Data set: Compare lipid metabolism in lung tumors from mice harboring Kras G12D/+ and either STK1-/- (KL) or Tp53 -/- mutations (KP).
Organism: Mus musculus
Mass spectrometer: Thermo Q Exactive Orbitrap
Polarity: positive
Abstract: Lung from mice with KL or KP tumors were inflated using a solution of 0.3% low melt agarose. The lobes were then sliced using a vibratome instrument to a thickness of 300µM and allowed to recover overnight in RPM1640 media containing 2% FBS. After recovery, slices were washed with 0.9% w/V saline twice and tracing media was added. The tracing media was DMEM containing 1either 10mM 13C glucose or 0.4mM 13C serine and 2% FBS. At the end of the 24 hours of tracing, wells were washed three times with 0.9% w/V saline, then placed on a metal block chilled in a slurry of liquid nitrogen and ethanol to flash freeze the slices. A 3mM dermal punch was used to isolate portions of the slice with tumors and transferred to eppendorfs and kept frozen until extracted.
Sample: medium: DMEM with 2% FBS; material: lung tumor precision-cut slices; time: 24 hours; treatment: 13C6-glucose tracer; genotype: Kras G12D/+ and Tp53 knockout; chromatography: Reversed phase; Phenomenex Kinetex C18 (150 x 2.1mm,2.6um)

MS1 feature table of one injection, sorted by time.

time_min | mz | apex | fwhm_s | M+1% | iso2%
13.55 | 895.688 | 7.6e5 | 10 | - | -
13.56 | 642.579 | 2.4e6 | 3 | 31 | -
13.56 | 744.590 | 1.2e6 | 9 | - | -
13.56 | 712.587 | 1.1e6 | 10 | 53 | -
13.56 | 998.808 | 6.4e5 | 9 | - | -
13.57 | 830.707 | 5.0e6 | 6 | 52 | 18
13.57 | 568.529 | 1.3e6 | 7 | 40 | -
13.57 | 956.738 | 1.0e6 | 5 | - | -
13.57 | 668.655 | 9.0e5 | 6 | 54 | -
13.58 | 850.669 | 3.1e6 | 9 | 58 | -
13.58 | 722.680 | 2.6e6 | 27 | - | -
13.58 | 836.727 | 2.0e6 | 5 | 47 | 21
13.58 | 859.757 | 1.8e6 | 11 | - | -
13.58 | 862.768 | 1.8e6 | 12 | 38 | -
13.58 | 605.597 | 1.1e6 | 5 | - | -
13.58 | 909.772 | 9.2e5 | 15 | - | -
13.58 | 715.597 | 7.1e5 | 12 | - | -
13.58 | 996.732 | 6.6e5 | 7 | 70 | -
13.59 | 954.848 | 1.5e6 | 27 | - | -
13.59 | 912.837 | 9.1e5 | 9 | - | -
13.59 | 579.581 | 7.8e5 | 6 | - | -
13.60 | 833.711 | 5.1e6 | 7 | 44 | -
13.60 | 650.643 | 1.1e6 | 5 | 48 | -
13.61 | 800.616 | 5.2e6 | 7 | 48 | 17
13.61 | 819.720 | 3.0e6 | 5 | - | -
13.61 | 861.681 | 3.0e6 | 6 | 67 | 18
13.61 | 812.696 | 1.9e6 | 5 | - | -
13.61 | 911.779 | 1.9e6 | 23 | 55 | -
13.61 | 648.504 | 1.1e6 | 5 | - | -
13.61 | 804.702 | 1.8e6 | 4 | 38 | -
13.61 | 723.684 | 1.7e6 | 22 | - | -
13.61 | 599.543 | 8.7e5 | 8 | - | -
13.61 | 934.813 | 7.4e5 | 7 | - | -
13.62 | 798.681 | 2.8e6 | 5 | 50 | 16
13.62 | 848.615 | 1.1e6 | 6 | 57 | -
13.62 | 780.671 | 8.2e5 | 4 | - | -
13.63 | 832.240 | 3.8e6 | 5 | 66 | 51
13.63 | 617.511 | 2.5e6 | 7 | 40 | -
13.63 | 647.501 | 2.1e6 | 5 | - | -
13.63 | 835.716 | 9.2e5 | 7 | - | -
13.63 | 781.674 | 7.2e5 | 5 | - | -
13.64 | 620.521 | 1.9e6 | 7 | 33 | -
13.64 | 671.604 | 7.8e5 | 5 | - | -
13.65 | 684.568 | 3.4e6 | 6 | 43 | -
13.65 | 826.668 | 2.7e6 | 13 | 57 | -
13.65 | 598.539 | 2.3e6 | 7 | - | -
13.65 | 652.632 | 7.4e5 | 7 | - | -
13.66 | 1314.201 | 6.5e6 | 5 | 89 | 43
13.66 | 1501.348 | 2.4e6 | 7 | 109 | 57
13.66 | 1523.332 | 8.8e5 | 7 | 106 | -
13.66 | 856.723 | 8.1e5 | 8 | 67 | -
13.67 | 665.581 | 5.8e6 | 8 | 42 | 26
13.67 | 610.592 | 3.9e6 | 7 | 48 | -
13.67 | 595.529 | 2.5e6 | 7 | 47 | -
13.67 | 773.653 | 8.1e5 | 8 | - | -
13.67 | 1526.345 | 7.5e5 | 8 | 66 | 70
13.68 | 705.661 | 3.2e6 | 7 | 51 | 14
13.68 | 859.726 | 2.8e6 | 7 | 55 | 19
13.68 | 890.662 | 1.5e6 | 9 | - | -
13.68 | 759.636 | 1.3e6 | 6 | 47 | -
13.68 | 845.673 | 5.2e6 | 11 | - | -
13.68 | 640.624 | 3.7e6 | 6 | 46 | -
13.68 | 553.519 | 2.5e6 | 10 | 41 | -
13.68 | 874.632 | 1.6e6 | 5 | 64 | -
13.68 | 847.680 | 1.6e6 | 10 | 56 | -
13.68 | 633.619 | 1.0e6 | 7 | - | -
13.68 | 986.756 | 8.0e5 | 5 | - | -
13.68 | 1479.365 | 7.0e5 | 7 | 142 | 77
13.69 | 570.545 | 2.6e6 | 8 | 48 | -
13.69 | 1077.792 | 8.0e5 | 7 | - | -
13.69 | 1525.341 | 7.7e5 | 7 | - | -
13.70 | 535.508 | 3.1e6 | 8 | 41 | -
13.70 | 891.666 | 7.5e5 | 10 | - | -
13.71 | 846.677 | 3.4e6 | 9 | - | -
13.71 | 820.716 | 1.4e6 | 7 | 49 | -
13.71 | 1002.774 | 1.3e6 | 6 | 71 | -
13.71 | 919.687 | 7.9e5 | 5 | - | -
13.72 | 837.682 | 4.8e6 | 8 | 60 | -
13.72 | 824.616 | 4.3e6 | 7 | 53 | -
13.72 | 932.806 | 3.3e6 | 25 | - | -
13.72 | 870.622 | 7.7e5 | 22 | - | -
13.72 | 1076.788 | 7.6e5 | 5 | - | -
13.73 | 689.581 | 6.7e6 | 6 | 42 | 9
13.73 | 864.708 | 1.7e6 | 11 | - | -
13.73 | 651.534 | 1.5e6 | 8 | 48 | -
13.73 | 997.804 | 1.3e6 | 29 | 41 | -
13.73 | 1000.812 | 1.2e6 | 19 | - | -
13.73 | 915.727 | 9.9e5 | 12 | 39 | -
13.73 | 672.555 | 6.5e5 | 6 | - | -
13.74 | 916.678 | 2.8e6 | 9 | 60 | -
13.74 | 878.758 | 1.4e6 | 16 | - | -
13.74 | 823.666 | 3.1e6 | 8 | 51 | -
13.74 | 669.545 | 1.9e6 | 6 | 38 | -
13.74 | 691.526 | 1.2e6 | 7 | 42 | -
13.74 | 785.579 | 7.6e5 | 30 | - | -
13.74 | 694.537 | 6.4e5 | 4 | - | -
13.75 | 649.516 | 5.1e6 | 5 | 50 | -
13.75 | 623.501 | 4.8e6 | 6 | 43 | -
13.75 | 608.597 | 4.5e6 | 5 | 47 | -
13.75 | 867.667 | 3.1e6 | 7 | - | -
13.75 | 854.798 | 1.9e6 | 21 | - | -
13.75 | 914.722 | 1.5e6 | 10 | - | -
13.75 | 865.711 | 1.3e6 | 11 | - | -
13.75 | 888.800 | 1.2e6 | 29 | 73 | -
13.75 | 773.669 | 1.0e6 | 9 | - | -
13.75 | 849.684 | 9.5e5 | 17 | - | -
13.75 | 654.596 | 8.1e5 | 5 | - | -
13.75 | 766.614 | 7.6e5 | 5 | - | -
13.75 | 665.490 | 6.3e5 | 4 | - | -
13.76 | 668.561 | 3.5e6 | 6 | 51 | -
13.76 | 871.715 | 2.0e6 | 21 | - | -
13.76 | 660.558 | 1.4e6 | 5 | 29 | -
13.76 | 955.754 | 9.2e5 | 34 | - | -
13.76 | 879.761 | 9.2e5 | 15 | - | -
13.77 | 590.587 | 4.6e6 | 6 | 45 | 11
13.77 | 630.544 | 2.1e6 | 14 | 50 | -
13.77 | 740.522 | 1.9e6 | 6 | 38 | -
13.77 | 609.524 | 1.7e6 | 6 | 56 | -
13.77 | 962.757 | 1.3e6 | 7 | - | -
13.77 | 857.747 | 1.3e6 | 18 | - | -
13.78 | 948.791 | 6.8e6 | 37 | - | -
13.78 | 866.663 | 5.4e6 | 7 | - | -
13.78 | 905.757 | 1.7e6 | 10 | - | -
13.78 | 1052.788 | 1.0e6 | 6 | 54 | -
13.79 | 850.633 | 5.8e6 | 7 | 57 | -
13.79 | 688.621 | 1.1e6 | 6 | 44 | -
13.79 | 1683.537 | 1.0e6 | 13 | 150 | 87
13.79 | 828.637 | 9.8e5 | 6 | - | -
13.79 | 1708.532 | 9.1e5 | 13 | 72 | -
13.80 | 963.761 | 1.2e6 | 6 | - | -
13.81 | 903.811 | 2.0e6 | 22 | - | -
13.81 | 996.801 | 2.0e6 | 16 | - | -
13.81 | 876.684 | 1.3e6 | 6 | 64 | -
13.81 | 844.733 | 1.2e6 | 5 | 50 | -
13.81 | 594.545 | 6.9e6 | 6 | 50 | -
13.81 | 826.632 | 4.5e6 | 8 | 52 | -
13.81 | 829.707 | 2.4e6 | 14 | - | -
13.81 | 691.597 | 2.4e6 | 7 | 44 | -
13.81 | 772.665 | 2.2e6 | 12 | - | -
13.81 | 599.503 | 1.9e6 | 15 | - | -
13.81 | 732.590 | 1.6e6 | 7 | 46 | -
13.81 | 804.647 | 7.5e5 | 7 | - | -
13.81 | 940.737 | 6.4e5 | 10 | - | -
13.82 | 855.741 | 6.6e6 | 19 | 62 | -
13.82 | 808.621 | 3.4e6 | 8 | 58 | -
13.82 | 999.811 | 2.0e6 | 15 | - | -
13.82 | 952.804 | 1.7e6 | 17 | 30 | -
13.82 | 1028.789 | 1.2e6 | 7 | 76 | -
13.82 | 736.576 | 1.2e6 | 19 | - | -
13.82 | 906.759 | 1.1e6 | 12 | - | -
13.82 | 1706.526 | 1.1e6 | 13 | 84 | -
13.82 | 915.795 | 1.1e6 | 17 | - | -
13.82 | 957.859 | 9.2e5 | 21 | - | -
13.82 | 674.571 | 7.1e5 | 5 | - | -
13.82 | 695.614 | 7.0e5 | 8 | - | -
13.82 | 738.602 | 6.5e5 | 13 | - | -
13.83 | 895.687 | 3.4e6 | 7 | 42 | 24
13.83 | 933.809 | 2.3e6 | 25 | - | -
13.83 | 954.750 | 1.7e6 | 15 | - | -
13.83 | 852.638 | 1.1e6 | 8 | - | -
13.83 | 778.691 | 9.2e5 | 12 | - | -
13.83 | 889.826 | 7.1e5 | 21 | - | -
13.83 | 831.695 | 6.6e5 | 9 | - | -
13.83 | 895.706 | 6.5e5 | 4 | - | -
13.85 | 667.526 | 3.7e6 | 6 | 48 | -
13.85 | 772.273 | 2.5e6 | 5 | 58 | 43
13.85 | 648.555 | 2.2e6 | 6 | 44 | -
13.85 | 763.593 | 7.2e5 | 13 | - | -
13.85 | 789.619 | 6.7e5 | 5 | - | -
13.86 | 694.610 | 1.3e6 | 7 | - | -
13.86 | 905.789 | 1.2e6 | 15 | - | -
13.86 | 712.587 | 9.5e5 | 7 | - | -
13.86 | 715.597 | 6.5e5 | 4 | - | -
13.86 | 918.805 | 6.5e5 | 5 | - | -
13.87 | 740.640 | 1.4e6 | 16 | 40 | -
13.87 | 578.512 | 8.5e5 | 16 | - | -
13.87 | 1733.466 | 6.7e5 | 12 | - | -
13.88 | 902.780 | 2.0e6 | 15 | - | -
13.88 | 882.803 | 1.7e6 | 13 | - | -
13.88 | 565.519 | 1.2e6 | 6 | 51 | -
13.88 | 850.669 | 9.4e5 | 7 | 82 | -
13.88 | 670.537 | 8.9e5 | 7 | - | -
13.88 | 1710.478 | 8.6e5 | 9 | - | -
13.88 | 600.556 | 7.9e5 | 6 | - | -
13.88 | 1728.511 | 6.5e5 | 12 | - | -
13.88 | 653.550 | 1.4e6 | 15 | 54 | -
13.88 | 754.655 | 6.6e5 | 10 | - | -
13.88 | 1735.472 | 6.3e5 | 9 | - | -
13.89 | 670.576 | 6.9e6 | 6 | 40 | 11
13.89 | 871.690 | 5.8e6 | 9 | - | -
13.89 | 625.516 | 4.4e6 | 5 | 39 | -
13.89 | 893.699 | 3.7e6 | 17 | - | -
13.89 | 885.812 | 3.2e6 | 16 | 52 | 54
13.89 | 585.524 | 2.9e6 | 6 | 51 | -
13.89 | 896.711 | 2.0e6 | 17 | - | -
13.89 | 774.636 | 1.2e6 | 7 | 61 | -
13.89 | 951.741 | 1.2e6 | 15 | 82 | -
13.89 | 1705.523 | 8.7e5 | 17 | - | -
13.89 | 789.547 | 8.1e5 | 21 | - | -
13.89 | 806.717 | 6.5e5 | 5 | - | -
